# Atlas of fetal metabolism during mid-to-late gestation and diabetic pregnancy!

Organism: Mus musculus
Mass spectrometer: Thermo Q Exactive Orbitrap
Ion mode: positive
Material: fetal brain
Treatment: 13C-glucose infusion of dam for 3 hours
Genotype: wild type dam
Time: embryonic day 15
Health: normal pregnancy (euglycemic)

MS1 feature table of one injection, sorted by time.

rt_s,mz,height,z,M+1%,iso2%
928,136.9461,7.3e3,-,-,-
928,335.1568,5.8e3,-,-,-
928,156.0026,4.7e3,-,-,-
928,709.9342,4.4e3,-,-,-
928,281.9700,4.4e3,-,-,-
931,197.0167,5.4e4,-,-,-
931,137.9837,4.6e4,-,-,-
931,203.9933,5.6e3,-,-,-
931,201.1234,5.2e3,-,-,-
931,219.9292,4.1e3,-,-,-
935,212.1257,3.5e4,-,-,-
935,96.9577,1.4e4,-,-,-
935,212.0748,9.1e3,-,-,-
935,162.0704,8.7e3,-,-,-
935,340.0281,6.8e3,-,-,-
935,171.0883,5.2e3,-,-,-
935,143.0107,3.6e3,-,-,-
939,122.0064,5.5e4,-,-,-
939,212.0625,3.8e4,-,-,-
939,374.9026,1.8e4,-,-,-
939,261.9455,1.0e4,-,-,-
939,359.9213,7.8e3,-,-,-
939,356.0050,6.7e3,-,-,-
939,260.9972,6.3e3,-,-,-
939,280.2627,5.1e3,-,-,-
942,212.1753,5.2e4,-,-,-
942,273.9595,3.6e4,-,-,-
942,209.0687,3.2e4,-,-,-
942,418.8923,1.7e4,1,24,-
942,259.9623,5.8e3,-,-,-
942,330.2014,4.9e3,-,-,-
942,187.1075,4.4e3,-,-,-
942,104.0595,3.9e3,-,-,-
946,219.9825,2.8e4,-,-,-
946,274.9434,1.1e4,-,-,-
946,177.9935,1.1e4,-,-,-
946,300.9223,7.9e3,-,-,-
946,215.0761,5.9e3,-,-,-
946,438.8395,5.7e3,-,-,-
946,289.9577,4.7e3,-,-,-
949,212.0117,4.8e4,-,-,-
949,212.0589,4.2e4,-,-,-
949,199.9958,1.6e4,-,-,-
949,140.9589,5.0e3,-,-,-
949,271.2262,4.1e3,-,-,-
952,203.9555,4.5e4,-,-,-
952,212.1280,4.1e4,-,-,-
952,195.9826,2.5e4,-,-,-
952,202.9179,1.0e4,-,-,-
952,198.9617,9.1e3,-,-,-
952,121.9731,8.2e3,-,-,-
952,161.9986,7.8e3,-,-,-
952,378.8735,7.4e3,-,-,-
952,219.9889,6.4e3,-,-,-
952,112.0759,4.4e3,-,-,-
952,161.0500,3.6e3,-,-,-
956,136.9497,2.3e4,-,-,-
956,222.9208,1.0e4,-,-,-
956,212.1348,9.6e3,-,-,-
956,458.8851,5.4e3,-,-,-
956,258.9282,4.9e3,-,-,-
959,212.0151,4.5e4,-,-,-
959,212.0595,4.0e4,-,-,-
959,340.9150,1.8e4,-,-,-
959,260.9117,1.1e4,-,-,-
959,215.9732,9.9e3,-,-,-
959,220.9191,8.4e3,-,-,-
959,306.9277,7.1e3,-,-,-
959,244.9333,6.8e3,-,-,-
959,251.0541,5.6e3,-,-,-
959,180.9039,4.5e3,-,-,-
959,171.0535,4.4e3,-,-,-
959,112.0508,3.9e3,-,-,-
959,84.0449,3.5e3,-,-,-
963,296.9255,2.3e4,-,-,-
963,126.0526,1.8e4,-,-,-
963,196.9667,7.6e3,-,-,-
963,284.8666,7.5e3,-,-,-
963,222.9459,5.7e3,-,-,-
963,240.9184,5.4e3,-,-,-
963,87.0446,4.8e3,-,-,-
963,164.9204,4.6e3,-,-,-
963,198.0969,4.4e3,-,-,-
963,220.1326,4.1e3,-,-,-
967,162.9289,4.7e4,-,-,-
967,406.8867,1.4e4,-,-,-
967,218.8952,1.3e4,-,-,-
967,422.8634,1.0e4,-,-,-
967,244.9021,7.8e3,-,-,-
967,384.9044,6.7e3,-,-,-
967,178.9685,6.2e3,-,-,-
967,238.8981,5.3e3,-,-,-
967,462.8570,5.3e3,-,-,-
967,160.9011,4.2e3,-,-,-
970,120.9724,7.0e4,-,-,-
970,362.8968,1.4e4,-,-,-
970,120.0237,9.2e3,-,-,-
970,242.9100,8.9e3,-,-,-
970,122.9699,8.5e3,-,-,-
970,214.9389,4.3e3,-,-,-
970,180.9394,3.8e3,-,-,-
974,256.0585,3.2e4,-,-,-
974,218.9484,2.5e4,-,-,-
974,212.0330,1.3e4,-,-,-
974,264.9331,9.9e3,-,-,-
974,159.9955,9.4e3,-,-,-
974,284.9268,7.1e3,-,-,-
974,280.9110,6.6e3,-,-,-
974,524.8562,6.4e3,-,-,-
974,188.0270,5.3e3,-,-,-
974,384.8787,4.6e3,-,-,-
977,186.9439,1.3e5,1,12,13
977,202.9215,1.0e5,-,-,-
977,226.9361,9.9e4,1,12,15
977,140.9713,4.8e4,-,-,-
977,164.9299,3.8e4,-,-,-
977,228.9506,1.8e4,-,-,-
977,186.9117,1.8e4,-,-,-
977,296.0508,1.3e4,-,-,-
977,166.9748,1.1e4,-,-,-
977,340.0405,1.1e4,-,-,-
977,262.9377,9.1e3,-,-,-
977,328.9095,8.6e3,-,-,-
977,212.0749,7.7e3,-,-,-
977,298.9213,7.1e3,-,-,-
977,490.8693,6.6e3,-,-,-
977,252.0485,5.5e3,-,-,-
977,144.0428,5.4e3,-,-,-
977,528.8284,5.3e3,-,-,-
977,326.8831,4.6e3,-,-,-
981,292.9076,7.9e4,1,12,14
981,268.8928,6.4e4,-,-,-
981,358.8792,4.8e4,1,18,-
981,212.1757,4.4e4,-,-,-
981,206.9431,3.7e4,-,-,-
981,308.8852,3.4e4,-,-,-
981,180.9638,2.6e4,-,-,-
981,374.8564,2.3e4,-,-,-
981,250.9326,2.3e4,-,-,-
981,226.9040,1.7e4,-,-,-
981,184.9611,1.3e4,-,-,-
981,362.0222,1.2e4,-,-,-
981,266.8963,1.0e4,-,-,-
981,402.0149,8.9e3,-,-,-
981,352.8749,7.8e3,-,-,-
981,284.9195,7.8e3,-,-,-
981,306.9015,7.8e3,-,-,-
981,204.9223,7.1e3,-,-,-
981,424.0227,6.5e3,-,-,-
984,484.8944,4.1e4,-,-,-
984,398.8717,3.8e4,-,-,-
984,464.8434,3.3e4,-,-,-
984,212.0629,3.3e4,-,-,-
984,312.9065,2.5e4,-,-,-
984,530.8133,2.4e4,-,-,-
984,414.8488,1.8e4,-,-,-
984,356.8964,1.7e4,-,-,-
984,570.8085,1.5e4,-,-,-
984,636.7789,1.3e4,-,-,-
984,546.7909,1.1e4,-,-,-
984,480.8193,9.8e3,-,-,-
987,378.8784,1.7e4,-,-,-
987,444.8499,1.3e4,-,-,-
987,286.9278,1.1e4,-,-,-
987,169.0037,8.0e3,-,-,-
987,440.8785,7.5e3,-,-,-
987,168.0436,6.7e3,-,-,-
987,550.8122,5.9e3,-,-,-
987,144.1381,5.4e3,-,-,-
991,402.8815,1.1e5,-,-,-
991,716.8281,1.1e5,1,11,-
991,486.8637,8.7e4,-,-,-
991,442.8999,3.8e4,-,-,-
991,621.8553,3.5e4,-,-,-
991,508.8458,3.1e4,-,-,-
991,590.8549,2.9e4,-,-,-
991,685.8280,2.7e4,-,-,-
991,601.8458,2.6e4,-,-,-
991,552.8094,2.4e4,-,-,-
991,579.8640,2.2e4,-,-,-
991,895.7839,1.7e4,-,-,-
991,760.7903,1.6e4,-,-,-
991,612.8356,1.3e4,-,-,-
991,358.8919,1.3e4,-,-,-
991,128.9694,1.3e4,-,-,-
991,217.1793,6.5e3,-,-,-
991,462.1452,5.5e3,-,-,-
994,380.8995,1.7e5,1,5,-
994,526.8822,1.5e5,1,7,5
994,340.8811,1.4e5,-,-,-
994,632.8461,1.1e5,1,9,-
994,358.9176,1.1e5,-,-,-
994,548.8641,1.0e5,1,7,-
994,800.8104,8.1e4,1,15,-
994,424.8635,8.0e4,-,-,-
994,380.8738,7.6e4,-,-,-
994,464.8818,7.2e4,-,-,-
994,570.8458,7.1e4,-,-,-
994,446.8453,6.8e4,-,-,-
994,884.7929,6.4e4,-,-,-
